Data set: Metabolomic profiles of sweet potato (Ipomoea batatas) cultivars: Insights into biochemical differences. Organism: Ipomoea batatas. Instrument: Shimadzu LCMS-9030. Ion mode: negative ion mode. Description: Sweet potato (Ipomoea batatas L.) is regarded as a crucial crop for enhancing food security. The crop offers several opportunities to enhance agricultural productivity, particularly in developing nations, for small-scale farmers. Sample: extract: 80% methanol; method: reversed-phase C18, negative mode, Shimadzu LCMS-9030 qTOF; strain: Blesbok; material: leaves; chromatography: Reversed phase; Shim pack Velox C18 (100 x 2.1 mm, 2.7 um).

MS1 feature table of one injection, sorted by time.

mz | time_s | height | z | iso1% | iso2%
449.7481 | 477 | 1.4e3 | - | - | -
448.5403 | 477 | 2.7e3 | - | - | -
449.1656 | 477 | 2.2e3 | - | - | -
448.4410 | 477 | 2.1e3 | - | - | -
449.5660 | 477 | 1.6e3 | - | - | -
421.9164 | 477 | 1.4e3 | - | - | -
449.7151 | 477 | 1.3e3 | - | - | -
449.5172 | 477 | 1.2e3 | - | - | -
421.7477 | 477 | 1.1e3 | 3 | 66 | -
445.3279 | 477 | 9.7e2 | - | - | -
421.7136 | 478 | 1.4e3 | - | - | -
421.5897 | 478 | 1.4e3 | - | - | -
913.5925 | 478 | 1.5e3 | 1 | 55 | -
449.3522 | 478 | 1.3e3 | - | - | -
280.1404 | 478 | 1.1e3 | - | - | -
421.7054 | 478 | 1.7e3 | - | - | -
421.7343 | 478 | 1.4e3 | - | - | -
422.0138 | 479 | 9.4e2 | - | - | -
421.8516 | 479 | 1.8e3 | - | - | -
540.1368 | 479 | 2.0e3 | - | - | -
421.5819 | 479 | 1.2e3 | - | - | -
563.1720 | 479 | 1.1e3 | - | - | -
447.0614 | 479 | 8.8e2 | - | - | -
421.4938 | 479 | 1.3e3 | - | - | -
542.1347 | 479 | 1.1e3 | - | - | -
519.1677 | 479 | 9.5e2 | - | - | -
422.1145 | 480 | 1.1e3 | - | - | -
445.3554 | 480 | 8.2e2 | - | - | -
280.1741 | 480 | 2.3e3 | - | - | -
588.1793 | 480 | 1.9e3 | - | - | -
421.9682 | 480 | 1.2e3 | - | - | -
569.1546 | 480 | 1.1e3 | - | - | -
421.6086 | 480 | 1.1e3 | - | - | -
952.4237 | 480 | 8.2e2 | - | - | -
421.8024 | 480 | 1.8e3 | - | - | -
584.2314 | 480 | 8.5e2 | - | - | -
447.7612 | 480 | 1.7e3 | - | - | -
562.1641 | 480 | 1.0e3 | - | - | -
422.8495 | 480 | 8.3e2 | - | - | -
449.7412 | 480 | 1.2e3 | - | - | -
447.1293 | 480 | 1.2e3 | - | - | -
265.1483 | 480 | 8.1e2 | - | - | -
447.4691 | 481 | 3.3e3 | - | - | -
448.7934 | 481 | 2.9e3 | - | - | -
311.1689 | 481 | 1.4e3 | - | - | -
422.4865 | 481 | 1.3e3 | 2 | 63 | -
450.0046 | 481 | 8.2e2 | - | - | -
448.1326 | 481 | 1.4e3 | - | - | -
448.1156 | 481 | 2.3e3 | - | - | -
421.4741 | 481 | 1.4e3 | - | - | -
421.5385 | 481 | 1.1e3 | - | - | -
253.2175 | 481 | 1.1e3 | - | - | -
449.4879 | 481 | 1.1e3 | - | - | -
185.0219 | 481 | 3.1e3 | - | - | -
422.7057 | 481 | 1.6e3 | - | - | -
421.7150 | 481 | 1.0e3 | - | - | -
621.2645 | 481 | 1.0e3 | - | - | -
448.7658 | 482 | 2.9e3 | - | - | -
449.3669 | 482 | 1.4e3 | - | - | -
949.5683 | 482 | 2.5e3 | 1 | 57 | 59
738.5092 | 482 | 2.0e3 | - | - | -
449.5955 | 482 | 1.6e3 | - | - | -
449.3929 | 482 | 1.2e3 | 1 | 39 | -
422.7326 | 482 | 1.4e3 | 3 | 45 | -
421.8980 | 482 | 1.2e3 | - | - | -
422.5881 | 482 | 1.2e3 | - | - | -
451.2571 | 482 | 9.4e2 | - | - | -
421.4105 | 482 | 8.3e2 | - | - | -
447.1675 | 482 | 2.4e3 | - | - | -
872.5060 | 482 | 8.7e2 | - | - | -
589.1827 | 482 | 8.5e2 | - | - | -
489.2793 | 482 | 1.2e3 | 1 | 37 | -
449.8307 | 482 | 9.1e2 | - | - | -
422.6809 | 483 | 1.3e3 | - | - | -
447.7763 | 483 | 2.8e3 | - | - | -
951.5702 | 483 | 9.5e2 | - | - | -
421.5639 | 483 | 2.7e3 | - | - | -
447.5661 | 483 | 2.2e3 | - | - | -
381.2322 | 483 | 2.1e3 | 1 | 33 | -
447.9924 | 483 | 1.9e3 | - | - | -
421.8351 | 483 | 1.6e3 | - | - | -
421.7283 | 483 | 1.2e3 | - | - | -
421.7729 | 483 | 2.1e3 | - | - | -
435.2523 | 483 | 1.8e3 | 1 | 35 | -
449.7467 | 483 | 1.1e3 | - | - | -
739.5132 | 483 | 9.6e2 | - | - | -
421.6840 | 484 | 1.2e3 | - | - | -
349.2055 | 484 | 1.0e3 | - | - | -
409.3123 | 484 | 8.7e2 | - | - | -
184.9829 | 484 | 8.4e2 | - | - | -
422.3439 | 484 | 2.5e3 | - | - | -
449.4286 | 484 | 8.0e2 | - | - | -
280.1763 | 484 | 2.0e3 | - | - | -
421.8050 | 484 | 1.2e3 | - | - | -
449.6014 | 484 | 1.4e3 | - | - | -
422.0136 | 485 | 1.2e3 | - | - | -
532.2295 | 485 | 1.1e3 | - | - | -
576.1785 | 485 | 1.0e3 | - | - | -
421.9884 | 485 | 8.5e2 | - | - | -
447.4789 | 485 | 1.4e3 | - | - | -
421.5378 | 485 | 1.1e3 | - | - | -
445.3379 | 485 | 9.6e2 | - | - | -
448.4655 | 485 | 1.4e3 | - | - | -
489.2551 | 485 | 2.5e3 | - | - | -
481.2229 | 485 | 2.5e3 | - | - | -
447.1964 | 485 | 2.3e3 | - | - | -
422.7606 | 485 | 1.2e3 | - | - | -
422.3280 | 485 | 1.2e3 | - | - | -
480.2269 | 486 | 2.1e3 | - | - | -
447.8861 | 486 | 1.7e3 | - | - | -
422.1789 | 486 | 1.2e3 | - | - | -
447.4960 | 486 | 3.2e3 | - | - | -
421.6995 | 486 | 2.0e3 | - | - | -
421.9410 | 486 | 1.7e3 | - | - | -
422.1736 | 486 | 1.3e3 | - | - | -
482.2247 | 486 | 9.6e2 | - | - | -
448.9620 | 486 | 9.2e2 | - | - | -
422.8230 | 486 | 9.1e2 | - | - | -
422.5629 | 486 | 1.5e3 | 3 | 41 | -
447.8998 | 486 | 1.1e3 | - | - | -
421.7296 | 486 | 2.0e3 | - | - | -
490.2566 | 486 | 1.2e3 | - | - | -
421.7465 | 487 | 1.5e3 | - | - | -
421.4733 | 487 | 1.3e3 | - | - | -
422.6585 | 487 | 1.2e3 | - | - | -
447.1709 | 487 | 1.2e3 | - | - | -
447.8694 | 487 | 1.4e3 | - | - | -
422.6084 | 487 | 1.3e3 | - | - | -
422.7934 | 487 | 1.0e3 | - | - | -
448.0863 | 487 | 1.0e3 | - | - | -
423.5994 | 487 | 9.3e2 | 3 | 44 | -
421.7711 | 487 | 1.5e3 | - | - | -
303.2004 | 487 | 1.3e3 | - | - | -
421.5438 | 487 | 1.3e3 | - | - | -
449.7128 | 487 | 1.1e3 | - | - | -
421.5041 | 487 | 1.1e3 | - | - | -
845.4874 | 487 | 9.9e2 | - | - | -
421.6697 | 487 | 1.8e3 | - | - | -
504.1593 | 487 | 1.3e3 | - | - | -
959.4672 | 487 | 8.8e2 | - | - | -
423.0939 | 487 | 8.2e2 | - | - | -
447.6383 | 487 | 1.6e3 | - | - | -
421.5905 | 487 | 1.2e3 | - | - | -
136.8914 | 487 | 8.4e2 | - | - | -
557.2118 | 488 | 1.9e3 | - | - | -
423.1206 | 488 | 9.2e2 | - | - | -
422.4604 | 488 | 1.7e3 | - | - | -
422.5355 | 488 | 1.5e3 | - | - | -
421.7900 | 488 | 1.2e3 | - | - | -
448.1006 | 488 | 1.2e3 | - | - | -
422.6324 | 488 | 1.4e3 | - | - | -
447.6082 | 488 | 1.3e3 | - | - | -
423.5191 | 488 | 8.5e2 | - | - | -
447.8537 | 488 | 1.6e3 | 3 | 80 | -
422.5110 | 488 | 1.0e3 | - | - | -
421.8051 | 489 | 2.2e3 | - | - | -
448.4081 | 489 | 1.3e3 | - | - | -
575.1709 | 489 | 1.2e3 | - | - | -
280.1736 | 489 | 8.4e2 | - | - | -
421.8777 | 489 | 1.4e3 | - | - | -
448.0513 | 489 | 1.2e3 | - | - | -
421.6393 | 489 | 8.2e2 | - | - | -
447.5905 | 489 | 1.4e3 | - | - | -
421.5371 | 489 | 1.1e3 | - | - | -
423.0189 | 489 | 1.0e3 | - | - | -
447.5286 | 489 | 9.3e2 | - | - | -
507.2104 | 489 | 8.3e2 | - | - | -
422.3869 | 489 | 2.3e3 | - | - | -
523.1653 | 489 | 2.2e3 | - | - | -
422.5881 | 489 | 1.5e3 | - | - | -
421.7595 | 489 | 1.0e3 | - | - | -
447.7608 | 489 | 9.1e2 | - | - | -
866.4669 | 490 | 1.8e3 | - | - | -
691.1872 | 490 | 1.2e3 | - | - | -
421.8505 | 490 | 9.0e2 | - | - | -
653.3031 | 490 | 2.4e3 | 1 | 43 | -
421.3985 | 490 | 2.1e3 | 3 | 45 | -
506.2144 | 490 | 1.2e3 | - | - | -
421.7147 | 490 | 1.1e3 | - | - | -
422.1790 | 490 | 1.4e3 | - | - | -
627.2396 | 491 | 8.0e2 | - | - | -
681.2330 | 491 | 1.2e3 | 1 | 39 | -
447.7321 | 491 | 1.1e3 | - | - | -
421.9695 | 491 | 1.1e3 | - | - | -
613.2447 | 491 | 1.7e3 | 1 | 59 | -
447.9487 | 491 | 9.2e2 | - | - | -
519.2140 | 491 | 2.0e3 | 1 | 38 | -
447.6024 | 491 | 1.8e3 | - | - | -
447.4882 | 491 | 1.7e3 | - | - | -
421.9948 | 491 | 1.3e3 | - | - | -
421.4759 | 491 | 9.0e2 | - | - | -
423.0481 | 491 | 8.6e2 | - | - | -
447.4677 | 492 | 2.0e3 | 1 | 32 | -
404.2896 | 492 | 1.9e3 | - | - | -
659.2531 | 492 | 1.6e3 | 1 | 41 | -
421.8341 | 492 | 1.1e3 | - | - | -
447.7434 | 492 | 9.7e2 | - | - | -
447.8101 | 492 | 1.4e3 | - | - | -
448.3645 | 492 | 2.2e3 | - | - | -
561.1555 | 492 | 9.3e2 | - | - | -
